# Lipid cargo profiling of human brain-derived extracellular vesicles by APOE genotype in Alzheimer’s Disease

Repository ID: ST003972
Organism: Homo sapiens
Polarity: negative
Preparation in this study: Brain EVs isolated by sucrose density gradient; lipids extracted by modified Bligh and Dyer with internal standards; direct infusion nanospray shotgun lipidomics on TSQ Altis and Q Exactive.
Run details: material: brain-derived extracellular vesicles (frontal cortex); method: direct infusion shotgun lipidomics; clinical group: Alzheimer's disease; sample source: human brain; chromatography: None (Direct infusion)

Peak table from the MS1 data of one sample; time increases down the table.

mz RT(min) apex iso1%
567.951 3.02 6.2e4 -
902.936 3.02 4.5e4 -
727.474 3.02 4.4e4 -
793.558 3.02 4.4e4 -
765.524 3.02 4.2e4 -
891.925 3.02 4.1e4 -
920.925 3.03 6.3e4 -
754.942 3.03 6.3e4 -
937.942 3.03 4.3e4 -
826.490 3.04 4.6e4 -
720.940 3.04 3.9e4 -
886.943 3.04 3.9e4 -
918.669 3.05 8.8e4 -
700.601 3.05 5.4e4 -
941.922 3.06 6.2e4 -
890.684 3.06 5.4e4 -
698.624 3.06 4.6e4 -
794.568 3.07 8.5e4 -
911.566 3.07 6.4e4 -
840.533 3.07 6.4e4 -
769.572 3.07 5.9e4 -
755.579 3.07 5.0e4 -
746.509 3.07 4.9e4 -
886.654 3.07 4.9e4 -
874.609 3.12 2.2e5 57
914.640 3.12 2.2e5 76
742.540 3.12 2.1e5 -
754.539 3.12 2.0e5 -
772.551 3.12 2.0e5 -
564.330 3.12 2.0e5 -
913.582 3.12 2.0e5 -
709.944 3.12 1.9e5 38
745.504 3.12 1.9e5 -
744.557 3.12 1.8e5 -
933.537 3.12 1.8e5 -
931.520 3.12 1.8e5 76
842.593 3.12 1.8e5 122
810.566 3.12 1.8e5 -
631.488 3.12 1.8e5 42
816.534 3.12 1.8e5 -
574.479 3.12 1.8e5 -
725.997 3.12 1.8e5 109
942.928 3.12 1.7e5 -
833.520 3.12 1.7e5 -
812.582 3.12 1.6e5 -
778.577 3.12 1.6e5 55
935.671 3.12 1.5e5 -
757.503 3.12 1.4e5 -
908.925 3.12 1.4e5 -
842.628 3.12 1.4e5 53
554.866 3.12 1.4e5 -
819.520 3.12 1.3e5 -
795.597 3.12 1.3e5 -
821.535 3.12 1.2e5 -
804.541 3.12 1.2e5 -
712.989 3.12 1.2e5 127
738.503 3.12 1.2e5 -
797.534 3.12 1.2e5 -
686.271 3.12 1.1e5 -
751.529 3.12 1.1e5 -
581.434 3.12 1.1e5 -
698.604 3.12 1.1e5 49
795.519 3.12 1.0e5 -
714.302 3.12 1.0e5 -
627.476 3.12 1.0e5 -
809.938 3.12 1.0e5 -
724.487 3.12 9.9e4 -
729.545 3.12 9.9e4 -
721.504 3.12 9.7e4 -
976.931 3.12 9.6e4 -
856.537 3.12 9.4e4 -
607.363 3.12 9.2e4 -
910.940 3.12 9.0e4 -
793.439 3.12 8.8e4 -
756.519 3.12 8.8e4 -
695.415 3.12 8.5e4 -
631.509 3.12 8.4e4 -
585.435 3.12 7.8e4 -
823.532 3.12 7.7e4 -
846.623 3.12 7.7e4 -
830.552 3.12 7.0e4 -
658.572 3.12 6.8e4 -
821.518 3.12 6.8e4 125
818.490 3.12 6.4e4 -
832.609 3.12 6.3e4 -
694.957 3.12 6.2e4 -
717.942 3.12 6.1e4 -
992.925 3.13 2.1e5 -
716.524 3.13 2.1e5 -
728.562 3.13 1.9e5 -
926.934 3.13 1.9e5 -
588.494 3.13 1.8e5 -
631.544 3.13 1.6e5 -
875.930 3.13 1.6e5 76
710.623 3.13 1.5e5 -
693.472 3.13 1.5e5 -
930.635 3.13 1.5e5 68
728.525 3.13 1.4e5 -
875.679 3.13 1.4e5 -
741.505 3.13 1.3e5 -
